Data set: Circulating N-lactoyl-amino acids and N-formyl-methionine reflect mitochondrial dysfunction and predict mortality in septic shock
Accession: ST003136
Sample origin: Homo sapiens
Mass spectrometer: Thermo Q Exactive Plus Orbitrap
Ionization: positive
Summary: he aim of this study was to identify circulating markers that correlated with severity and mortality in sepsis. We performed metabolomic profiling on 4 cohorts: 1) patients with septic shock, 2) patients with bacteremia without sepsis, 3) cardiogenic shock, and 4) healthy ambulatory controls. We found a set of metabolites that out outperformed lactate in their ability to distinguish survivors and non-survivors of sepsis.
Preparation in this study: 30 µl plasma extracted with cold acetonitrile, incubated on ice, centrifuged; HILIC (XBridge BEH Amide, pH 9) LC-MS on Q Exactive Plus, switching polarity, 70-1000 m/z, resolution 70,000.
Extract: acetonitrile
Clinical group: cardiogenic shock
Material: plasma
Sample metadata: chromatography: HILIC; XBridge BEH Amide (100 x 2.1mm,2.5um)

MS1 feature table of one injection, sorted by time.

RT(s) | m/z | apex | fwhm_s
368 | 294.939 | 5.5e5 | 24
368 | 292.943 | 4.9e5 | 33
368 | 439.925 | 4.3e5 | 21
368 | 873.901 | 4.2e5 | 6
368 | 226.976 | 4.0e5 | 30
368 | 350.973 | 3.7e5 | 14
368 | 780.420 | 3.5e5 | 15
368 | 706.933 | 3.4e5 | 21
368 | 545.889 | 3.0e5 | 16
368 | 457.467 | 2.7e5 | 11
368 | 870.938 | 2.7e5 | 11
368 | 698.417 | 2.6e5 | 16
368 | 915.406 | 2.6e5 | 9
368 | 271.421 | 2.6e5 | 11
368 | 135.003 | 2.1e5 | 20
368 | 377.945 | 2.1e5 | 7
368 | 745.654 | 1.8e5 | 8
370 | 738.916 | 8.2e5 | 21
370 | 75.444 | 5.9e5 | 10
370 | 914.903 | 5.2e5 | 16
370 | 105.007 | 4.2e5 | 28
370 | 186.909 | 3.8e5 | 16
370 | 187.012 | 2.3e5 | 8
370 | 187.017 | 2.2e5 | 10
371 | 638.513 | 3.5e5 | 9
371 | 684.925 | 3.3e5 | 20
371 | 838.963 | 2.7e5 | 18
371 | 178.009 | 2.6e5 | 13
371 | 788.935 | 2.5e5 | 28
371 | 410.904 | 2.3e5 | 8
371 | 600.018 | 2.1e5 | 11
372 | 551.451 | 1.1e6 | 11
372 | 715.457 | 1.1e6 | 10
372 | 786.954 | 9.9e5 | 14
372 | 638.011 | 9.8e5 | 8
372 | 592.453 | 9.2e5 | 23
372 | 820.920 | 7.2e5 | 20
372 | 269.050 | 5.6e5 | 30
372 | 582.995 | 4.9e5 | 9
372 | 269.149 | 4.1e5 | 7
372 | 268.953 | 4.1e5 | 9
372 | 709.895 | 4.0e5 | 21
372 | 932.445 | 3.9e5 | 16
372 | 973.448 | 3.5e5 | 9
372 | 885.882 | 2.7e5 | 15
372 | 93.667 | 2.7e5 | 6
372 | 766.927 | 2.7e5 | 10
372 | 510.936 | 2.6e5 | 8
372 | 598.990 | 2.5e5 | 13
372 | 850.942 | 2.2e5 | 8
372 | 505.983 | 1.8e5 | 8
372 | 72.220 | 1.7e5 | 6
372 | 76.775 | 1.5e5 | 7
373 | 744.478 | 1.2e6 | 8
373 | 960.964 | 1.1e6 | 10
373 | 720.015 | 1.1e6 | 9
373 | 674.456 | 1.0e6 | 10
373 | 802.018 | 1.0e6 | 8
373 | 919.963 | 1.0e6 | 10
373 | 75.444 | 9.8e5 | 5
373 | 686.436 | 7.1e5 | 16
373 | 756.459 | 6.5e5 | 21
373 | 645.435 | 6.2e5 | 21
373 | 78.107 | 6.1e5 | 10
373 | 884.020 | 5.4e5 | 8
373 | 949.485 | 5.2e5 | 8
373 | 978.004 | 5.0e5 | 7
373 | 514.968 | 4.9e5 | 11
373 | 891.443 | 4.8e5 | 7
373 | 855.502 | 4.6e5 | 9
373 | 87.218 | 4.3e5 | 8
373 | 966.024 | 4.1e5 | 14
373 | 843.519 | 3.7e5 | 7
373 | 351.030 | 3.6e5 | 9
373 | 436.012 | 3.5e5 | 32
373 | 937.505 | 3.4e5 | 7
373 | 427.945 | 3.2e5 | 23
373 | 469.936 | 3.1e5 | 14
373 | 575.412 | 2.8e5 | 16
373 | 96.329 | 2.5e5 | 8
373 | 459.948 | 2.4e5 | 18
373 | 108.249 | 2.3e5 | 13
373 | 71.658 | 1.9e5 | 17
373 | 73.551 | 1.8e5 | 7
373 | 80.769 | 1.5e5 | 8
374 | 773.499 | 1.1e6 | 7
374 | 633.454 | 9.9e5 | 11
374 | 896.002 | 9.4e5 | 6
374 | 867.483 | 8.5e5 | 10
374 | 814.500 | 7.9e5 | 8
374 | 879.462 | 7.4e5 | 11
374 | 268.852 | 6.9e5 | 16
374 | 433.035 | 6.6e5 | 13
374 | 937.003 | 6.3e5 | 9
374 | 351.019 | 6.1e5 | 11
374 | 251.983 | 5.8e5 | 20
374 | 84.556 | 5.7e5 | 7
374 | 761.519 | 5.5e5 | 6
374 | 742.968 | 5.2e5 | 14
374 | 961.466 | 4.9e5 | 9
374 | 679.515 | 4.6e5 | 10
374 | 802.520 | 4.5e5 | 8
374 | 510.951 | 4.3e5 | 14
374 | 481.429 | 4.0e5 | 18
374 | 556.008 | 3.8e5 | 3
374 | 444.985 | 3.2e5 | 8
374 | 555.000 | 3.1e5 | 9
374 | 360.946 | 2.1e5 | 15
374 | 664.998 | 2.1e5 | 9
374 | 524.952 | 1.7e5 | 10
374 | 129.003 | 1.7e5 | 6
374 | 75.556 | 1.3e5 | 6
375 | 104.997 | 1.2e6 | 15
375 | 660.964 | 1.0e6 | 21
375 | 104.980 | 5.4e5 | 18
375 | 984.925 | 5.1e5 | 10
375 | 268.948 | 4.8e5 | 30
375 | 989.983 | 4.8e5 | 8
375 | 522.430 | 3.6e5 | 24
375 | 434.984 | 3.6e5 | 11
375 | 286.970 | 2.9e5 | 5
375 | 105.042 | 2.4e5 | 34
376 | 668.893 | 1.2e6 | 21
376 | 697.915 | 1.1e6 | 20
376 | 779.917 | 1.0e6 | 21
376 | 128.958 | 9.9e5 | 38
376 | 438.916 | 9.8e5 | 22
376 | 602.922 | 7.5e5 | 21
376 | 172.980 | 7.3e5 | 37
376 | 268.849 | 5.3e5 | 16
376 | 542.927 | 5.1e5 | 21
376 | 564.909 | 4.6e5 | 8
376 | 399.927 | 3.1e5 | 11
376 | 474.000 | 2.9e5 | 21
376 | 169.980 | 2.8e5 | 29
376 | 648.891 | 2.4e5 | 10
376 | 252.953 | 1.8e5 | 14
378 | 422.885 | 6.6e5 | 3
378 | 356.913 | 4.9e5 | 21
378 | 325.176 | 4.7e5 | 3
378 | 296.918 | 4.3e5 | 15
378 | 400.903 | 3.2e5 | 7
378 | 78.956 | 2.3e5 | 17
378 | 146.926 | 1.2e5 | 9
379 | 739.036 | 8.3e5 | 5
379 | 244.079 | 6.4e5 | 3
379 | 466.993 | 3.0e5 | 3
379 | 370.999 | 2.2e5 | 8
379 | 526.970 | 2.0e5 | 6
379 | 391.284 | 1.0e5 | 21
380 | 173.128 | 7.7e5 | 8
380 | 148.060 | 6.2e5 | 12
380 | 159.113 | 4.3e5 | 5
380 | 353.023 | 3.8e5 | 5
380 | 375.005 | 3.8e5 | 5
380 | 120.066 | 3.8e5 | 6
380 | 396.987 | 2.1e5 | 5
380 | 126.103 | 1.7e5 | 7
380 | 227.064 | 1.5e5 | 4
380 | 367.991 | 8.8e4 | 6
380 | 214.032 | 7.9e4 | 7
381 | 80.050 | 3.7e5 | 33
381 | 185.032 | 3.4e5 | 5
381 | 346.009 | 2.3e5 | 6
381 | 379.150 | 2.1e5 | 5
381 | 171.090 | 2.1e5 | 12
381 | 109.060 | 2.1e5 | 17
381 | 95.060 | 1.6e5 | 19
381 | 271.090 | 1.4e5 | 5
381 | 113.071 | 1.2e5 | 21
381 | 93.045 | 1.1e5 | 13
381 | 258.110 | 1.1e5 | 6
381 | 375.139 | 8.5e4 | 4
381 | 386.124 | 7.9e4 | 16
381 | 324.149 | 7.1e4 | 5
381 | 280.092 | 5.4e4 | 12
382 | 144.985 | 3.1e5 | 7
382 | 194.033 | 2.3e5 | 18
382 | 392.116 | 1.8e5 | 12
382 | 170.085 | 1.1e5 | 10
382 | 170.086 | 1.0e5 | 12
382 | 82.052 | 8.9e4 | 13
382 | 143.154 | 7.4e4 | 8
382 | 130.086 | 6.2e4 | 19
383 | 146.118 | 4.4e5 | 12
383 | 340.882 | 3.6e5 | 10
383 | 128.950 | 2.0e5 | 6
383 | 380.875 | 1.8e5 | 12
383 | 156.072 | 1.4e5 | 10
383 | 380.900 | 1.2e5 | 8
383 | 81.045 | 9.8e4 | 19
383 | 153.159 | 8.8e4 | 17
383 | 462.878 | 8.1e4 | 7
383 | 486.865 | 8.0e4 | 8
383 | 632.847 | 4.9e4 | 7
383 | 654.829 | 4.7e4 | 7
383 | 235.921 | 4.6e4 | 7
383 | 526.883 | 4.6e4 | 7
383 | 199.991 | 4.4e4 | 7
383 | 128.970 | 3.6e4 | 7
